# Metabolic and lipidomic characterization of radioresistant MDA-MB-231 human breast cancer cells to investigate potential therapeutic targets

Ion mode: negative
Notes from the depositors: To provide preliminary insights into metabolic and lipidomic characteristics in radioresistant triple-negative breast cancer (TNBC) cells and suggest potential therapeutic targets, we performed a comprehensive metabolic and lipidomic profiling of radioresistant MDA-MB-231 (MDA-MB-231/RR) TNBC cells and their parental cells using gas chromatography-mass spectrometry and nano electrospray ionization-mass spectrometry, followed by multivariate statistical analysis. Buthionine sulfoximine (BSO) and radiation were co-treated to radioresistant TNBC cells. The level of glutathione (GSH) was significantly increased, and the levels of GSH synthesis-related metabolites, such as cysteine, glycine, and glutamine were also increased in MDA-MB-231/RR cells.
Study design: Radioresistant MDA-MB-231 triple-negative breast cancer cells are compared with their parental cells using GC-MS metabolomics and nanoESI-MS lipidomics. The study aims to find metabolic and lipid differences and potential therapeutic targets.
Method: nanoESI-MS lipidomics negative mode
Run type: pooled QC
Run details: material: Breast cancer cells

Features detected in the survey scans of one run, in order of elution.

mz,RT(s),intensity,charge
774.7,1,2.1e3,-
872.5,1,1.7e3,-
890.5,1,1.7e3,-
537.9,1,4.1e3,-
556.6,1,3.2e3,-
605.1,1,2.4e3,-
1059.0,1,2.7e3,1
575.2,1,2.6e3,-
1086.3,1,1.6e3,-
522.8,2,1.7e3,-
913.6,2,1.7e3,-
577.6,2,2.9e3,-
791.0,2,1.9e3,-
607.6,2,4.2e3,-
539.9,2,2.8e3,-
1035.3,2,2.7e3,-
1012.3,2,1.8e3,-
557.2,2,2.8e3,-
792.3,2,2.7e3,-
718.2,2,2.4e3,-
1086.6,2,2.0e3,-
1091.1,2,1.8e3,-
1111.5,2,1.7e3,-
758.1,2,4.1e3,-
830.2,2,2.0e3,-
593.1,2,3.7e3,-
716.5,2,2.5e3,-
648.1,2,1.9e3,-
844.8,2,2.0e3,-
1060.4,2,1.9e3,-
1036.1,2,1.7e3,-
1031.4,2,1.7e3,-
550.3,2,2.9e3,-
1070.4,2,2.7e3,-
883.6,2,2.6e3,-
777.6,2,1.7e3,-
650.2,2,1.7e3,-
612.8,3,4.1e3,-
873.5,3,2.2e3,-
554.3,3,2.0e3,-
625.1,3,1.8e3,-
656.3,3,1.8e3,-
1083.6,3,1.7e3,-
556.5,3,3.4e3,-
862.6,3,2.0e3,-
553.1,3,1.8e3,-
540.0,3,3.0e3,-
556.3,3,2.9e3,-
887.1,3,2.5e3,-
1035.7,3,1.7e3,-
1085.7,3,1.6e3,-
839.5,3,1.6e3,-
551.2,3,4.5e3,-
887.2,3,2.7e3,-
721.5,3,2.5e3,-
654.8,3,2.1e3,-
601.4,3,1.7e3,-
836.5,3,3.5e3,-
578.5,3,3.4e3,1
844.4,3,3.1e3,1
774.5,3,2.7e3,-
830.5,3,2.3e3,-
745.5,3,2.1e3,-
1029.6,3,2.1e3,-
773.2,3,2.0e3,-
778.5,3,1.9e3,-
656.1,3,1.9e3,-
751.5,3,1.9e3,-
1053.7,3,1.8e3,-
1041.3,3,2.7e3,-
532.9,3,2.7e3,-
1063.4,3,2.6e3,-
757.4,3,2.5e3,-
1038.5,3,2.5e3,-
507.2,3,2.5e3,-
633.0,3,1.9e3,-
1036.5,3,1.9e3,-
744.7,3,1.8e3,-
859.6,3,1.8e3,-
615.4,3,2.5e3,-
508.1,3,2.2e3,-
1038.9,3,2.2e3,-
1096.1,3,1.9e3,-
862.7,3,1.8e3,-
626.7,3,1.8e3,-
888.3,3,1.7e3,-
874.9,3,1.7e3,-
1079.2,3,1.6e3,-
857.5,3,1.6e3,-
613.8,3,3.6e3,-
831.7,3,3.1e3,-
512.3,3,2.2e3,-
638.0,3,2.1e3,-
623.3,3,2.0e3,-
1055.9,3,1.9e3,-
1013.7,3,1.7e3,-
745.9,3,1.7e3,-
623.1,4,2.7e3,-
636.4,4,2.6e3,-
533.4,4,2.4e3,-
733.3,4,1.7e3,-
718.6,4,3.9e3,-
861.6,4,3.5e3,-
511.3,4,3.5e3,-
833.1,4,3.0e3,-
605.7,4,2.1e3,-
846.5,4,2.0e3,-
813.6,4,1.9e3,-
1088.9,4,1.9e3,-
783.1,4,1.7e3,-
641.5,4,1.7e3,-
810.0,4,3.2e3,1
619.2,4,2.4e3,-
1059.6,4,2.3e3,-
640.6,4,2.3e3,-
830.5,4,2.3e3,-
634.2,4,2.1e3,-
751.5,4,2.1e3,-
639.0,4,1.8e3,-
1070.2,4,1.8e3,-
597.0,4,3.7e3,-
590.5,4,3.2e3,-
1012.5,4,3.0e3,-
811.8,4,1.9e3,-
1011.8,4,1.6e3,-
1112.0,4,1.6e3,-
611.5,4,3.7e3,-
719.5,4,3.0e3,-
484.2,4,2.6e3,-
1014.4,4,2.4e3,-
1077.7,4,2.1e3,-
781.9,4,2.1e3,-
1085.8,4,1.8e3,-
655.2,4,1.8e3,-
632.1,4,3.5e3,-
591.2,4,3.1e3,-
624.0,4,2.9e3,-
1089.5,4,2.6e3,1
1043.4,4,1.9e3,1
1095.7,4,1.9e3,1
871.6,4,1.7e3,-
656.7,4,1.7e3,-
776.6,4,3.4e3,1
1063.9,4,3.2e3,-
550.4,4,3.1e3,-
1062.5,4,2.9e3,-
1064.5,4,2.8e3,-
818.1,4,2.7e3,-
618.9,4,2.6e3,-
844.5,4,2.5e3,-
1058.7,4,2.3e3,-
568.9,4,2.3e3,-
813.9,4,2.2e3,1
814.6,4,2.0e3,-
1060.8,4,2.0e3,-
738.7,4,1.7e3,-
1080.7,4,1.6e3,-
607.2,4,4.6e3,-
819.5,4,3.8e3,1
833.4,4,3.0e3,1
863.3,4,2.7e3,-
835.0,4,2.1e3,-
1034.7,4,1.9e3,-
646.4,4,1.9e3,-
857.5,4,1.7e3,-
716.6,4,1.7e3,-
574.0,4,1.7e3,-
782.4,4,1.7e3,-
884.9,4,1.6e3,-
611.9,5,4.6e3,-
600.3,5,3.0e3,-
615.5,5,3.0e3,-
1067.8,5,2.9e3,-
634.9,5,2.5e3,-
814.3,5,2.3e3,1
1039.3,5,2.2e3,-
644.2,5,2.0e3,-
871.7,5,2.0e3,-
648.5,5,1.9e3,-
524.2,5,1.7e3,-
784.7,5,3.3e3,-
510.7,5,3.2e3,-
1086.0,5,2.6e3,-
766.6,5,2.4e3,1
636.9,5,2.3e3,-
804.3,5,2.2e3,-
620.0,5,1.8e3,-
1084.2,5,1.7e3,-
909.6,5,1.7e3,-
618.5,5,1.7e3,-
580.1,5,3.9e3,-
834.4,5,3.3e3,-
589.7,5,3.2e3,-
599.9,5,3.0e3,-
889.7,5,2.8e3,-
654.2,5,2.2e3,-
839.4,5,2.0e3,-
718.8,5,4.4e3,-
550.0,5,3.4e3,-
591.8,5,3.3e3,-
577.4,5,3.1e3,-
634.8,5,2.7e3,1
628.0,5,2.0e3,-
1094.5,5,1.7e3,-
771.6,5,1.6e3,-
793.4,5,1.6e3,-
806.4,5,3.7e3,-
746.7,5,2.7e3,-
654.5,5,1.8e3,-
660.8,5,1.7e3,-
510.1,5,3.0e3,-
548.1,5,2.1e3,-
601.0,5,2.0e3,-
1010.8,5,1.9e3,-
631.3,5,2.5e3,-
817.8,5,1.6e3,-
759.0,6,3.2e3,-
888.6,6,3.2e3,-
791.4,6,2.9e3,1
1087.0,6,2.4e3,1
1087.5,6,2.3e3,-
549.6,6,1.8e3,-
604.8,6,2.3e3,-
602.0,6,2.1e3,-
782.6,6,1.9e3,-
777.3,6,1.9e3,-
762.9,6,1.8e3,-
1072.5,6,1.7e3,-
791.1,6,1.7e3,-
803.4,6,1.6e3,-
846.4,6,1.6e3,-
804.4,6,2.9e3,-
642.0,6,2.7e3,-
630.1,6,2.6e3,-
816.3,6,2.5e3,-
1069.5,6,2.4e3,1
720.7,6,2.0e3,-
873.5,6,1.8e3,1
1053.9,6,1.7e3,-
1030.4,6,1.6e3,-
593.1,6,3.4e3,-
836.8,6,3.1e3,-
833.9,6,2.7e3,-
720.6,6,2.4e3,-
635.3,6,2.2e3,-
764.4,6,2.2e3,-
553.3,6,2.1e3,-
636.1,6,2.1e3,-
821.5,6,1.9e3,-
838.4,6,1.8e3,-
843.4,6,1.8e3,-
556.7,6,4.2e3,-
819.4,6,3.6e3,-
835.7,6,3.5e3,-
558.1,6,3.3e3,-
865.7,6,2.1e3,-
1058.1,6,2.0e3,-
872.6,6,2.0e3,-
598.6,6,1.7e3,-
1035.9,6,1.7e3,-
841.4,6,2.4e3,-
1058.5,6,2.2e3,-
884.7,6,1.9e3,-
655.3,6,1.8e3,-
1041.7,6,3.3e3,1
722.5,6,2.5e3,-
766.5,6,2.5e3,-
633.9,6,2.5e3,-
484.1,6,2.4e3,-
1068.6,6,2.4e3,-
757.3,6,2.4e3,-
810.8,6,2.1e3,-
1036.4,6,2.1e3,-
637.1,6,1.9e3,-
732.3,6,1.8e3,-
822.4,6,1.8e3,-
554.2,6,1.6e3,-
718.6,7,4.8e3,1
567.1,7,4.6e3,-
557.0,7,4.5e3,-
593.6,7,4.3e3,-
614.9,7,3.3e3,-
836.5,7,3.0e3,-
1013.6,7,2.3e3,-
1040.9,7,2.2e3,-
1057.3,7,1.8e3,-
648.3,7,1.8e3,-
1090.4,7,1.7e3,-
861.5,7,3.9e3,-
805.5,7,3.3e3,-
750.6,7,3.2e3,-
632.2,7,2.8e3,-
1013.0,7,2.2e3,-
708.3,7,2.1e3,-
912.6,7,1.6e3,-
1092.6,7,1.6e3,-
560.4,7,4.3e3,-
590.1,7,4.1e3,-
510.4,7,3.1e3,-
533.1,7,2.7e3,-
805.8,7,2.6e3,-
1029.9,7,2.1e3,1
570.3,7,2.0e3,-
842.4,7,2.0e3,-
548.1,7,2.0e3,-
871.8,7,1.9e3,-
734.4,7,1.9e3,-
777.6,7,1.8e3,-
1054.1,7,1.7e3,-
1066.1,7,3.1e3,-
889.6,7,2.8e3,-
746.6,7,2.2e3,-
1027.8,7,1.8e3,-
654.4,7,1.7e3,-
659.0,7,1.7e3,-
831.3,7,2.8e3,-
579.0,7,2.8e3,-
624.1,7,2.6e3,-
889.5,7,2.4e3,-
620.8,7,2.0e3,-
763.3,7,1.9e3,-
748.4,7,4.0e3,1
591.1,7,3.2e3,-
773.7,7,2.9e3,-
865.4,7,1.9e3,-
628.3,7,1.9e3,-
1036.0,7,1.8e3,-
572.0,7,1.7e3,-
643.3,7,1.7e3,-
588.2,7,4.2e3,-
806.5,7,4.0e3,-
540.0,7,3.3e3,-
618.3,7,2.8e3,-
783.3,7,2.5e3,-
550.0,7,3.7e3,-
552.0,7,3.2e3,-
533.7,7,2.4e3,-
641.1,7,2.1e3,-
772.3,7,2.1e3,-
1015.6,8,2.3e3,-
858.5,8,1.9e3,1
829.4,8,1.7e3,-
484.5,8,1.6e3,-
606.8,8,4.7e3,-
510.6,8,3.8e3,-
484.1,8,2.3e3,-
630.2,8,2.2e3,-
766.4,8,2.2e3,-
845.4,8,2.1e3,-
638.5,8,2.0e3,-
1060.2,8,1.9e3,-
911.5,8,1.9e3,-
862.4,8,1.9e3,-
404.2,8,1.8e3,-
616.4,8,3.8e3,-
552.5,8,2.4e3,-
658.1,8,2.3e3,-
638.1,8,1.7e3,-
1046.8,8,1.7e3,-
616.9,8,3.6e3,-
1038.5,8,2.7e3,-
1026.4,8,2.4e3,-
1088.7,8,2.2e3,-
1036.9,8,1.7e3,-
748.6,8,4.7e3,1
819.4,8,3.5e3,-
834.5,8,2.9e3,-
641.0,8,2.8e3,-
774.5,8,2.8e3,-
817.5,8,2.7e3,-
639.5,8,2.5e3,-
1014.5,8,2.4e3,-
1061.2,8,2.0e3,-
1091.2,8,1.9e3,-
621.0,8,1.9e3,-
622.9,8,1.8e3,-
553.3,8,1.8e3,-
1043.7,8,1.8e3,-
888.1,8,1.7e3,-
625.2,8,1.6e3,-
1040.6,8,3.6e3,-
510.2,8,3.2e3,-
859.5,8,2.2e3,-
1093.5,8,2.1e3,-
1037.8,8,2.0e3,-
804.8,8,1.9e3,-
620.4,8,1.8e3,-
1091.8,8,1.8e3,-
1055.1,8,1.7e3,-
1053.5,8,1.6e3,-
759.4,8,4.7e3,-
615.7,8,4.2e3,-
864.6,8,2.9e3,-
750.6,8,2.6e3,1
512.1,8,2.6e3,-
598.5,8,2.5e3,-
641.7,8,2.2e3,-
1043.1,8,1.9e3,-
775.9,8,1.8e3,-
649.4,8,1.7e3,-
